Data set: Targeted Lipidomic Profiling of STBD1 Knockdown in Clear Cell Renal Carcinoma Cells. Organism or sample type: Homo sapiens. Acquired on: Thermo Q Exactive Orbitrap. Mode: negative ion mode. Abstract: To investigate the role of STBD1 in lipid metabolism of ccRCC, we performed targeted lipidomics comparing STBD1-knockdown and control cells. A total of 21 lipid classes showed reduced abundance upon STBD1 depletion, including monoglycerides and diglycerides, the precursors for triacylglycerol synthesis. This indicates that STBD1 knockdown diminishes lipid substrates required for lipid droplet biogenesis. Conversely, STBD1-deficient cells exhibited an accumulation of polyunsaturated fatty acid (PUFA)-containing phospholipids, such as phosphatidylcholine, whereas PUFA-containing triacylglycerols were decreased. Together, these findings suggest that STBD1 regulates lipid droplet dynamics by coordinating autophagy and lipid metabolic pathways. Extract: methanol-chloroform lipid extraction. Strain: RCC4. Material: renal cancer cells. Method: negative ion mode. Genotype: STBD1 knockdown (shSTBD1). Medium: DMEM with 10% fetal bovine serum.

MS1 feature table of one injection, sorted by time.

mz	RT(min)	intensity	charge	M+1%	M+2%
1103.7162	12.61	6.3e4	1	53	-
1170.6862	12.61	3.8e4	1	98	-
1148.6969	12.61	3.8e4	-	-	-
1054.6632	12.61	3.6e4	-	-	-
1185.6470	12.61	3.5e4	-	-	-
1238.6728	12.61	3.2e4	1	75	-
1102.7044	12.61	3.1e4	-	-	-
1348.6505	12.61	2.4e4	-	-	-
379.2690	12.61	1.8e4	-	-	-
378.1539	12.61	1.8e4	-	-	-
220.1467	12.61	1.4e4	-	-	-
285.1710	12.61	1.3e4	-	-	-
1265.9817	12.61	1.3e4	-	-	-
253.1810	12.61	1.2e4	-	-	-
643.5335	12.64	8.9e4	-	-	-
633.5051	12.64	1.6e4	-	-	-
225.1494	12.64	1.4e4	-	-	-
502.1385	12.64	1.3e4	-	-	-
644.8527	12.64	1.3e4	-	-	-
241.1082	12.64	1.3e4	-	-	-
669.5500	12.67	3.3e4	1	39	-
250.9818	12.67	2.0e4	-	-	-
776.8152	12.67	1.6e4	-	-	-
1250.7978	12.70	9.1e4	1	72	-
1172.7814	12.70	6.4e4	1	72	-
439.8889	12.70	3.5e4	-	-	-
1318.7846	12.70	3.1e4	1	63	-
732.5923	12.70	3.0e4	1	54	-
507.8764	12.70	2.6e4	-	-	-
285.9089	12.70	1.7e4	-	-	-
241.9464	12.70	1.7e4	-	-	-
692.8552	12.70	1.6e4	-	-	-
672.8601	12.70	1.4e4	-	-	-
872.6396	12.72	7.9e4	1	51	89
684.5476	12.72	7.6e4	-	-	-
782.6084	12.72	7.6e4	1	53	-
826.5953	12.72	5.6e4	1	51	-
675.5162	12.72	5.6e4	1	49	35
894.5823	12.72	2.9e4	1	51	-
886.7114	12.72	2.8e4	-	-	-
443.8658	12.72	1.8e4	-	-	-
521.4944	12.72	1.8e4	-	-	-
962.5677	12.72	1.5e4	-	-	-
850.5955	12.72	1.5e4	-	-	-
433.8752	12.72	1.3e4	-	-	-
816.5692	12.72	1.2e4	-	-	-
702.5350	12.75	3.3e4	1	36	-
375.8784	12.75	1.7e4	-	-	-
953.6959	12.75	1.7e4	-	-	-
231.9175	12.75	1.6e4	-	-	-
335.8913	12.75	1.5e4	-	-	-
862.6539	12.78	3.4e4	1	73	-
728.6418	12.78	2.1e4	-	-	-
634.8904	12.78	1.4e4	-	-	-
489.2784	12.78	1.3e4	-	-	-
995.6667	12.81	1.5e5	1	55	23
710.5635	12.81	4.8e4	-	-	-
701.5326	12.81	4.2e4	-	-	-
799.6700	12.81	3.6e4	1	59	-
1121.6124	12.81	3.2e4	1	59	-
862.7013	12.81	2.8e4	-	-	-
986.6416	12.81	2.7e4	1	68	-
737.5761	12.81	2.2e4	-	-	-
1267.6144	12.81	2.1e4	-	-	-
306.9379	12.81	2.0e4	-	-	-
1057.6354	12.81	1.8e4	-	-	-
275.8799	12.81	1.7e4	-	-	-
1257.5886	12.81	1.4e4	-	-	-
494.8364	12.81	1.3e4	-	-	-
267.8482	12.81	1.3e4	-	-	-
670.5924	12.83	1.2e5	1	52	36
870.7049	12.83	1.2e5	1	50	-
1131.6419	12.83	5.8e4	1	46	21
219.8453	12.83	5.6e4	-	-	-
982.6745	12.83	3.8e4	-	-	-
938.6915	12.83	3.3e4	-	-	-
1053.6247	12.83	3.0e4	1	51	45
1199.6291	12.83	3.0e4	1	55	-
919.6506	12.83	2.8e4	-	-	-
1195.8137	12.83	2.6e4	-	-	-
918.6552	12.83	2.5e4	-	-	-
890.6759	12.83	2.3e4	-	-	-
279.8569	12.83	2.2e4	-	-	-
1189.5999	12.83	1.9e4	-	-	-
1024.6464	12.83	1.5e4	-	-	-
957.6616	12.83	1.4e4	-	-	-
944.6667	12.83	1.3e4	-	-	-
1063.6543	12.86	8.0e4	1	58	17
654.6058	12.86	5.0e4	-	-	-
221.8423	12.86	4.0e4	-	-	-
325.8627	12.86	1.8e4	-	-	-
265.8511	12.86	1.7e4	-	-	-
255.8223	12.86	1.6e4	-	-	-
834.6603	12.89	1.6e5	1	40	-
888.6704	12.89	1.2e5	-	-	-
784.6224	12.89	3.3e4	-	-	-
824.7702	12.89	3.3e4	-	-	-
948.7742	12.89	1.9e4	-	-	-
833.7955	12.91	6.6e4	-	-	-
229.9205	12.91	3.0e4	-	-	-
781.5086	12.94	1.6e5	-	-	-
791.5375	12.94	1.3e5	1	45	-
771.6397	12.94	7.8e4	-	-	-
254.9169	12.94	3.4e4	-	-	-
950.6919	12.97	1.6e5	-	-	-
676.6265	12.97	1.3e5	1	49	-
731.6295	12.97	1.3e5	1	65	-
718.6176	12.97	1.2e5	-	-	-
1010.7287	12.97	1.0e5	1	56	-
962.6074	12.97	9.6e4	-	-	-
771.4800	12.97	8.7e4	-	-	-
974.7524	12.97	7.9e4	-	-	-
283.1917	12.97	7.3e4	-	-	-
754.6568	12.97	7.1e4	1	50	-
889.6741	12.97	7.0e4	-	-	-
899.6959	12.97	6.5e4	-	-	-
772.6425	12.97	6.3e4	-	-	-
730.6475	12.97	6.1e4	-	-	-
1083.7624	12.97	5.7e4	1	55	-
315.2543	12.97	4.3e4	-	-	-
228.9026	12.97	3.2e4	-	-	-
457.3179	12.97	2.2e4	-	-	-
650.8691	13.00	6.9e4	-	-	-
362.9409	13.00	6.0e4	-	-	-
504.8652	13.00	4.7e4	-	-	-
401.9260	13.00	3.9e4	-	-	-
430.9274	13.00	3.8e4	-	-	-
226.9658	13.00	3.2e4	-	-	-
790.5998	13.00	2.7e4	-	-	-
894.6201	13.02	1.6e5	1	59	-
446.9064	13.02	1.6e5	-	-	-
955.6058	13.02	1.4e5	1	70	-
514.8937	13.02	1.4e5	-	-	-
473.2830	13.02	1.3e5	1	30	-
236.1053	13.02	1.1e5	-	-	-
705.6157	13.02	8.5e4	-	-	-
221.1545	13.02	7.0e4	-	-	-
985.6372	13.02	6.0e4	-	-	-
368.8897	13.02	6.0e4	-	-	-
945.5782	13.02	5.2e4	1	89	-
473.3064	13.02	4.8e4	-	-	-
536.8848	13.02	4.4e4	-	-	-
269.1550	13.02	3.9e4	-	-	-
247.1188	13.02	3.7e4	-	-	-
755.4931	13.02	3.7e4	-	-	-
229.1807	13.02	3.1e4	-	-	-
370.8868	13.02	2.7e4	-	-	-
265.9507	13.02	2.4e4	-	-	-
310.9313	13.05	1.6e5	-	-	-
982.6331	13.05	1.6e5	-	-	-
238.9316	13.05	1.4e5	-	-	-
1023.5936	13.05	1.2e5	1	64	-
941.6614	13.05	9.7e4	1	69	-
908.6550	13.05	9.2e4	-	-	-
1091.5803	13.05	8.1e4	-	-	-
986.6450	13.05	7.7e4	-	-	-
940.7023	13.05	7.0e4	-	-	-
204.9400	13.05	7.0e4	-	-	-
1128.6396	13.05	6.8e4	-	-	-
512.8788	13.05	6.1e4	-	-	-
203.0598	13.05	5.4e4	-	-	-
311.2232	13.05	5.3e4	-	-	-
1005.5853	13.05	4.2e4	-	-	-
249.9705	13.05	4.2e4	-	-	-
295.2281	13.05	3.6e4	-	-	-
201.9403	13.05	3.5e4	-	-	-
666.5108	13.05	3.3e4	-	-	-
421.2267	13.05	3.2e4	-	-	-
300.9024	13.05	3.1e4	-	-	-
257.2122	13.05	3.1e4	-	-	-
294.9533	13.05	3.0e4	-	-	-
438.8741	13.05	2.6e4	-	-	-
868.6058	13.08	1.6e5	1	46	-
708.6075	13.08	1.4e5	-	-	-
728.6422	13.08	6.3e4	-	-	-
1050.6217	13.08	6.2e4	-	-	-
833.6139	13.08	5.6e4	-	-	-
735.6261	13.08	5.2e4	-	-	-
468.8972	13.08	4.6e4	-	-	-
834.8005	13.08	3.5e4	-	-	-
850.6331	13.10	1.1e5	-	-	-
1032.7575	13.10	7.6e4	1	80	-
936.5936	13.10	6.5e4	1	53	-
852.6466	13.10	3.5e4	-	-	-
947.7735	13.10	3.2e4	-	-	-
250.9817	13.13	2.2e4	-	-	-
698.6317	13.13	1.6e4	-	-	-
831.5967	13.13	1.4e4	-	-	-
888.7246	13.13	1.4e4	-	-	-
331.1770	13.13	1.2e4	-	-	-
781.5093	13.16	5.0e4	-	-	-
229.9205	13.16	2.5e4	-	-	-
315.8338	13.16	2.3e4	-	-	-
529.8692	13.16	1.3e4	-	-	-
997.6834	13.18	3.4e4	-	-	-
634.8906	13.18	1.7e4	-	-	-
511.8536	13.18	1.4e4	-	-	-
862.7120	13.21	9.8e4	1	32	-
930.6999	13.21	2.9e4	-	-	-
325.8627	13.24	1.7e4	-	-	-
